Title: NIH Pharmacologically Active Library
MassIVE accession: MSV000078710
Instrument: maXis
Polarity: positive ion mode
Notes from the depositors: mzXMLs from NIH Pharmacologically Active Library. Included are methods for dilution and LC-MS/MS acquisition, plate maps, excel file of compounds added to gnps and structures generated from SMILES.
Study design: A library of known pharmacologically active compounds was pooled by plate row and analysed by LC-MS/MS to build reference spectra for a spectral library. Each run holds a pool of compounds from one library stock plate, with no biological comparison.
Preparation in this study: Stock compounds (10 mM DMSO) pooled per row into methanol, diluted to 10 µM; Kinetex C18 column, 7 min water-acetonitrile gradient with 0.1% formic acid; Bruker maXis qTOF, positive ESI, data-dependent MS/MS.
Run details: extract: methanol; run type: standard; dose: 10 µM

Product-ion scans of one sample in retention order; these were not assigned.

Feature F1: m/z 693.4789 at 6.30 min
strong (>30%): 693.476
medium (5-30%): 109.077 163.879 189.007 221.932 284.978 290.166 309.168 330.254 344.699 356.918 359.906 390.432 401.218 419.183 448.774 466.300 498.176 621.882 647.407 658.908 682.821

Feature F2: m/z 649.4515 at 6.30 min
strong (>30%): 649.449
medium (5-30%): 133.086 175.152 252.984 305.261 313.216 339.160 371.142 379.172 386.861 468.551 532.233 606.567 647.883
weak (<5%): 372.920 384.083 386.814 433.815 520.875 526.646 601.065 611.848

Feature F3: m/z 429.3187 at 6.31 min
strong (>30%): 429.321
medium (5-30%): 102.090 121.031 136.925 136.974 170.082 202.115 209.135 214.077 222.923 229.036 274.071 279.827 298.294 302.295 322.130 340.220 358.262 369.136 393.264 403.190 414.182

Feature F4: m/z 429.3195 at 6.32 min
strong (>30%): 429.316
medium (5-30%): 121.101 124.993 132.075 166.151 177.048 184.117 191.186 201.049 203.112 240.103 251.151 275.090 285.170 286.155 295.191 308.045 311.306 324.173 357.908 368.349 371.169

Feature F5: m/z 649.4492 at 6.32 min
strong (>30%): 649.446
medium (5-30%): 237.041 273.850 274.908 291.183 318.792 339.743 342.250 350.286 351.214 364.793 373.150 377.279 381.132 383.155 413.275 435.113 447.047 448.517 533.382 587.079 587.316

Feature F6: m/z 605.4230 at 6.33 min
strong (>30%): 605.425
medium (5-30%): 114.913 120.063 204.937 213.111 223.953 239.129 256.283 256.895 307.159 315.206 371.162 372.052 386.251 391.337 406.385 419.146 422.339 477.468 543.491 566.138 603.038

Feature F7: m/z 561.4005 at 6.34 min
strong (>30%): 561.397
medium (5-30%): 204.945 222.920 225.863 245.103 282.112 294.081 299.884 305.069 309.199 318.841 329.390 331.209 336.157 344.839 349.225 350.983 404.890 418.043 446.412 495.828 559.565

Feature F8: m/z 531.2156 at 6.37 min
strong (>30%): 107.965 135.991 162.963 185.063 186.920 194.944 216.056 222.006 233.038 233.956 249.938 291.210 291.890 321.983 326.830 342.931 347.895 355.888 369.204 379.187 383.981 396.908

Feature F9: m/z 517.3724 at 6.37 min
strong (>30%): 517.371
medium (5-30%): 141.054 162.919 165.928 188.138 197.932 207.010 211.088 225.824 250.942 262.115 273.011 301.147 303.087 313.311 358.808 380.351 389.186 441.819 503.310 514.363 515.312

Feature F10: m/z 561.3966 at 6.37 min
strong (>30%): 133.976 135.091 247.120 281.110 294.924 311.095 313.318 412.749 419.260 504.365 517.392 520.802 558.492 561.399
medium (5-30%): 346.875 358.785 362.728 382.843 394.307 465.235 495.137 531.306

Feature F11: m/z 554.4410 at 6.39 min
strong (>30%): 283.264 340.319 341.323
medium (5-30%): 89.069 97.881 115.040 117.965 128.062 140.815 192.835 221.082 248.125 264.955 284.232 300.284 301.911 312.297 342.360 357.140 369.357 373.439 524.702

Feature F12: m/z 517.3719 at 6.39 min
strong (>30%): 517.367
medium (5-30%): 102.064 115.073 143.998 145.099 155.070 236.955 247.126 253.918 268.172 283.059 293.102 298.246 317.162 374.821 408.305 423.153 448.285 487.307 500.417 500.693 515.436

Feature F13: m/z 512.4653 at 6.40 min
strong (>30%): 102.090 113.094 126.894 311.246 311.281 368.354 368.398 371.161 510.493
medium (5-30%): 188.031 191.169 229.102 246.879 260.137 280.104 311.144 312.289 313.385 359.242 360.155 362.061 426.311

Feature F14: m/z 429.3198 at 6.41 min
strong (>30%): 429.316
medium (5-30%): 111.084 111.980 133.088 148.080 151.149 208.097 209.098 214.164 216.126 237.078 244.169 252.955 253.091 301.949 302.959 315.152 359.208 376.931 381.198 420.267 427.306

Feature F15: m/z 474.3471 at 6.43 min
strong (>30%): 92.059 128.060 131.041 148.953 149.030 160.878 199.084 202.120 205.872 207.145 222.988 247.211 281.147 284.014 345.201 361.232 367.177 369.120 414.202 441.283 457.263 474.349

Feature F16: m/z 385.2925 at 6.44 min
strong (>30%): 385.290
medium (5-30%): 104.984 135.096 161.981 175.896 189.046 201.126 211.146 245.069 254.160 259.089 284.286 289.092 297.315 300.133 302.949 309.200 314.207 351.252 360.405 380.022 383.296

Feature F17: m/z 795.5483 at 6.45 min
strong (>30%): 238.954 264.955 309.203 310.219 332.177 364.801 371.653 392.180 427.998 445.303 471.399 499.990 541.387 552.498 630.664 699.923 713.351 747.800 773.837 792.204 793.538 795.541

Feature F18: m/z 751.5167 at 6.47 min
strong (>30%): 751.517
medium (5-30%): 226.956 227.181 243.949 309.199 312.878 322.252 361.414 368.360 377.191 383.159 401.334 402.143 427.858 452.420 582.753 591.728 633.997 640.126 666.039 702.052 716.805

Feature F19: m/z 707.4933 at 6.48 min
strong (>30%): 707.490
medium (5-30%): 102.092 374.301 398.142 419.089 472.917 484.285 505.859 659.669
weak (<5%): 330.167 358.865 385.246 427.286 428.789 442.204 504.848 526.276 548.425 594.238 612.389 621.878 704.131

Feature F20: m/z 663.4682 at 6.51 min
strong (>30%): 663.464
medium (5-30%): 213.996 568.276
weak (<5%): 98.985 131.069 184.879 187.108 226.959 261.922 319.147 332.820 357.088 376.322 383.155 469.116 483.270 497.306 549.335 551.329 587.953 597.076 624.765

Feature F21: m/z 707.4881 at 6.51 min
strong (>30%): 508.930 556.012 707.484
medium (5-30%): 128.953 159.013 172.955 199.059 199.990 276.164 291.221 319.208 363.927 367.753 368.357 395.205 401.102 404.858 460.009 473.986 522.044 525.501 668.327

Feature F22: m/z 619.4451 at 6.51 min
strong (>30%): 619.437
medium (5-30%): 48.974 113.845 135.098 163.105 196.124 205.134 253.991 287.055 291.231 321.138 333.143 358.059 366.133 371.342 450.953 482.225 498.669 501.932 516.320 561.125 584.816

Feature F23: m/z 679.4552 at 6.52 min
strong (>30%): 117.094 130.063 174.040 184.882 206.058 217.894 224.979 231.167 285.015 297.274 311.292 349.051 381.171 411.073 424.038 425.076 456.319 495.248 505.322 580.703 623.363 679.462

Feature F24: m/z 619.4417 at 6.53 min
strong (>30%): 619.437
medium (5-30%): 437.242
weak (<5%): 136.071 157.072 163.120 179.109 250.174 264.045 280.307 285.166 305.188 321.245 349.103 367.200 422.392 448.302 480.006 502.703 585.860 610.908 616.532 616.731

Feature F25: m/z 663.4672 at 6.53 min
strong (>30%): 663.463
medium (5-30%): 197.123 232.834 272.925 324.270 374.208 376.904 383.153 384.137 408.084 440.193 452.208 470.686 478.094 495.268 508.683 515.185 551.342 626.357 633.931 653.000 660.436

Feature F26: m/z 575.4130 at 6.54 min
strong (>30%): 575.411
medium (5-30%): 158.960 173.963 206.993 215.150 218.147 313.216 320.129 320.988 325.012 329.184 340.165 356.768 356.824 375.897 393.227 425.518 468.012 488.477 508.764 555.584 573.413

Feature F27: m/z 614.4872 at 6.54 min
strong (>30%): 109.104 133.079 134.098 177.114 197.118 215.962 223.102 233.080 311.295 312.294 327.172 327.255 330.232 425.814 500.412 502.369 517.927 528.132 582.344 611.404 612.020 612.512

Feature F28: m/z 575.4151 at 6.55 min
strong (>30%): 575.412
medium (5-30%): 308.045
weak (<5%): 78.009 124.111 128.953 139.068 220.999 221.952 225.121 306.900 328.224 333.844 400.361 417.054 426.027 467.964 475.382 478.259 530.723 531.255 568.825 572.529

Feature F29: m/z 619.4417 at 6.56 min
strong (>30%): 619.436
medium (5-30%): 166.991 184.076 184.884 194.961 215.097 231.064 254.765 258.880 289.213 293.115 310.376 322.287 344.865 361.173 364.242 464.050 468.796 532.830 574.588 581.517 617.418

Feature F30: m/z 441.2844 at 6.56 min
strong (>30%): 92.054 120.078 134.994 156.989 166.085 167.002 173.116 187.789 188.955 233.159 256.210 282.895 293.126 296.012 307.853 324.191 335.183 355.216 363.065 421.369 424.378
medium (5-30%): 368.264

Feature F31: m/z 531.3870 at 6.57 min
strong (>30%): 531.388
medium (5-30%): 106.967 115.073 123.122 134.987 140.141 175.133 196.118 251.040 270.975 277.966 282.112 287.270 315.145 351.270 394.397 408.180 453.250 476.315 479.095 489.286 502.819

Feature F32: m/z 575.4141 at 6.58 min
strong (>30%): 575.412
medium (5-30%): 133.983 137.006 171.085 178.117 232.160 246.020 289.163 291.142 293.201 305.198 306.845 329.314 347.201 368.192 369.195 410.314 431.939 490.246 532.343 540.359 545.878

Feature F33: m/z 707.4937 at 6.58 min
strong (>30%): 707.493
medium (5-30%): 189.133 315.149 324.194 340.323 372.132 396.935 414.258 417.143 477.245 488.296 496.959 537.217 554.051 602.031 607.390 621.415 636.469 640.387 677.422 677.604 703.402

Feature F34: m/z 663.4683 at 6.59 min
strong (>30%): 663.462
medium (5-30%): 241.137 251.035 256.815 262.940 278.842 307.103 311.179 341.234 361.247 381.279 384.137 391.797 407.172 431.823 439.212 475.156 495.278 496.258 501.325 527.080 639.219

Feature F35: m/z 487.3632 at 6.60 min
strong (>30%): 487.357
medium (5-30%): 97.105 111.116 122.066 129.990 133.106 155.090 159.088 250.133 261.130 263.858 270.920 289.146 311.288 323.220 332.119 375.669 416.120 438.332 485.115 485.358 485.691

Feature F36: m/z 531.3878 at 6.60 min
strong (>30%): 531.384
medium (5-30%): 110.056 132.992 186.895 200.914 213.169 229.861 253.864 324.847 328.830 333.295 349.184 357.106 373.792 386.289 387.844 390.258 414.874 493.398 494.951 529.339 529.445

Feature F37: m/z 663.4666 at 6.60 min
strong (>30%): 663.464
medium (5-30%): 160.127 184.896 207.162 222.985 293.828 308.262 313.205 324.259 325.116 334.371 376.332 381.225 403.137 440.184 444.261 495.284 502.582 518.230 581.287 639.415 655.534

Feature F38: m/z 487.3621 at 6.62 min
strong (>30%): 487.360
medium (5-30%): 45.936 116.908 160.982 162.110 178.074 184.779 190.922 201.122 216.893 248.147 272.784 303.788 316.900 320.795 382.808 401.150 403.973 432.675 440.222 453.881 485.112

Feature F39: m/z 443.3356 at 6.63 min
strong (>30%): 443.334
medium (5-30%): 52.967 98.098 119.088 135.112 144.976 147.124 152.110 175.120 201.069 219.879 245.187 252.774 268.103 286.964 296.204 313.166 322.319 374.304 376.244 414.931 438.899

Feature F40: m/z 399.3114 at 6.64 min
strong (>30%): 399.309
medium (5-30%): 91.048 126.101 143.063 159.033 184.108 205.036 219.215 225.074 247.051 248.223 291.149 313.138 315.163 323.675 330.995 340.150 358.145 359.211 365.150 381.194 396.202

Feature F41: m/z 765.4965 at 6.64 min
strong (>30%): 117.089 129.988 135.008 203.100 378.827 433.491 611.394 746.471 765.494
medium (5-30%): 201.168 253.123 322.795 401.249 434.951 455.728 526.070 528.067 564.765 623.451 642.917 686.409 718.436

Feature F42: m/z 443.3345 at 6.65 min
strong (>30%): 443.332
medium (5-30%): 124.115 132.985 149.018 169.954 178.067 179.027 204.043 204.914 227.094 255.911 277.213 295.732 298.067 302.731 311.257 312.248 330.218 331.227 347.216 401.385 429.052

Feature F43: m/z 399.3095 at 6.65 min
strong (>30%): 399.308
medium (5-30%): 109.107 140.971 154.998 162.087 167.045 168.024 213.117 217.122 234.133 253.072 264.822 283.260 315.237 326.971 337.856 357.219 360.015 395.212 396.361
weak (<5%): 352.181 384.048

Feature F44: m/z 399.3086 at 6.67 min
strong (>30%): 324.255 399.308
medium (5-30%): 75.029 133.058 147.117 150.060 169.089 170.812 171.015 176.984 225.104 228.978 243.107 248.110 300.826 302.211 315.255 340.172 340.363 341.296 358.148 396.353

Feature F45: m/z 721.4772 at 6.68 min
strong (>30%): 107.970 175.131 184.892 321.173 537.083 721.480
medium (5-30%): 128.951 133.978 149.018 277.097 307.232 343.820 356.140 366.319 373.177 395.216 407.802 431.219 510.179 537.822 620.909 675.424

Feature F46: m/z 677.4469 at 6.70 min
strong (>30%): 179.109 269.199 311.264 397.209 439.212 630.553 649.789 677.437
medium (5-30%): 109.106 158.965 184.963 218.868 297.305 341.204 375.808 460.345 495.266 523.376 620.062 637.514 652.430 675.445

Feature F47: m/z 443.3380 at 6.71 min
strong (>30%): 79.067 82.900 133.088 161.938 183.165 221.117 256.207 291.187 306.176 360.197 362.258 385.164 400.221 414.258 425.153 441.338
medium (5-30%): 260.898

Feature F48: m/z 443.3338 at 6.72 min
strong (>30%): 443.332
medium (5-30%): 101.057 133.980 139.889 148.057 157.888 161.146 174.960 183.033 190.026 195.072 199.028 203.103 210.161 245.212 252.050 264.049 294.101 329.090 332.090 422.261 441.125

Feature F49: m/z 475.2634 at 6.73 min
strong (>30%): 233.136 316.209 415.240
medium (5-30%): 115.070 149.042 156.080 157.090 179.079 179.794 231.115 249.073 259.143 260.143 274.176 317.211 318.212 332.169 333.170 373.202 374.198 416.243 417.237

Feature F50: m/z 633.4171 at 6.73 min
strong (>30%): 633.416
medium (5-30%): 186.988 254.918 269.869 289.163 302.135 303.965 350.938 358.133 362.872 367.085 376.904 409.254 433.993 445.815 520.384 572.325 599.865 605.371 615.180 616.533 631.388

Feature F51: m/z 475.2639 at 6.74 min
strong (>30%): 143.071 149.041 150.092 157.089 179.082 233.140 234.145 259.139 260.146 274.161 316.207 317.208 415.243 416.240 473.345
medium (5-30%): 200.127 201.026 207.122 231.107 275.171 276.169 415.101

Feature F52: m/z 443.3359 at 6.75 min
strong (>30%): 443.333
medium (5-30%): 75.912 111.053 123.117 128.971 129.073 130.009 212.072 217.084 277.067 280.093 281.818 307.794 315.866 334.324 340.172 356.155 387.096 399.167 413.962 440.903 441.304

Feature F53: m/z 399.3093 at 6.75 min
strong (>30%): 399.310
medium (5-30%): 160.114 174.857 176.998 188.048 206.024 208.028 212.954 241.923 326.183 342.330 368.360
weak (<5%): 267.006 311.032 371.855

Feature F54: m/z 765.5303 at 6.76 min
strong (>30%): 765.541
medium (5-30%): 223.952 260.934 264.139 281.167 348.210 355.280 374.304 375.302 402.869 403.193 413.291 423.148 465.093 481.062 482.875 512.767 537.416 545.929 603.418 604.543 656.590

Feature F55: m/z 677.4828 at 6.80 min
strong (>30%): 677.478
medium (5-30%): 132.992 136.978 184.890 244.925 261.104 263.134 265.804 270.972 277.906 283.126 311.246 401.744 418.311 439.679 450.339 456.072 482.280 485.472 503.422 551.328 673.910

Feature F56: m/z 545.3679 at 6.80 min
strong (>30%): 545.363
medium (5-30%): 143.135 191.111 205.005 215.112 340.319 342.887 346.990 356.140 369.166 390.231 392.802 393.884 413.809 429.283 476.328 499.368 503.132 537.794 541.363 543.373
weak (<5%): 266.896

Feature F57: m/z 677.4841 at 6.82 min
strong (>30%): 677.480
medium (5-30%): 332.115 336.278 390.817 421.112 432.411 439.529 443.167 518.529 520.725 555.701 622.418 664.503
weak (<5%): 118.060 155.070 267.019 294.887 327.824 343.215 385.140 481.276 495.243

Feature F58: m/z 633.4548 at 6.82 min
strong (>30%): 633.454
medium (5-30%): 159.068 162.912 165.096 185.887 189.947 192.959 274.186 297.195 358.661 394.240 431.162 465.943 491.327 494.796 509.419 532.835 545.386 587.398 590.368 594.825 619.403

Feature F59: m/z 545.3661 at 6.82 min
strong (>30%): 252.126 255.144 351.166 545.367
medium (5-30%): 56.030 111.889 191.147 203.955 226.066 267.140 271.202 296.855 344.810 413.262 458.315 484.929 502.793 504.771 527.962 542.294 542.554 542.823

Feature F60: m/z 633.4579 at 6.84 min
strong (>30%): 633.453
medium (5-30%): 505.953 615.896 631.728
weak (<5%): 96.037 123.113 186.115 197.039 252.828 260.966 309.199 343.023 353.261 369.254 376.310 380.856 402.195 420.243 421.190 437.232 530.994 605.366

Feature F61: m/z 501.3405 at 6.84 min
strong (>30%): 501.335
medium (5-30%): 87.882 132.050 156.142 184.893 214.170 230.200 256.956 258.826 277.141 344.337 360.170 378.177 385.770 397.169 397.380 399.187 415.187 421.357 498.353 499.273 499.362

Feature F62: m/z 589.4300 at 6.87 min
strong (>30%): 589.424
medium (5-30%): 109.069 169.058 233.007 405.042 476.237 587.392
weak (<5%): 146.999 226.887 243.125 282.848 292.019 332.224 332.852 365.188 393.219 446.083 463.969 470.072 484.539 528.392 548.383

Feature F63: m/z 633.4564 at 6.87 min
strong (>30%): 633.451
medium (5-30%): 116.105 178.085 215.033 237.203 260.111 278.128 294.866 297.229 309.209 310.692 337.834 349.173 349.940 377.086 378.327 380.254 455.753 570.754 583.583 586.724 631.028
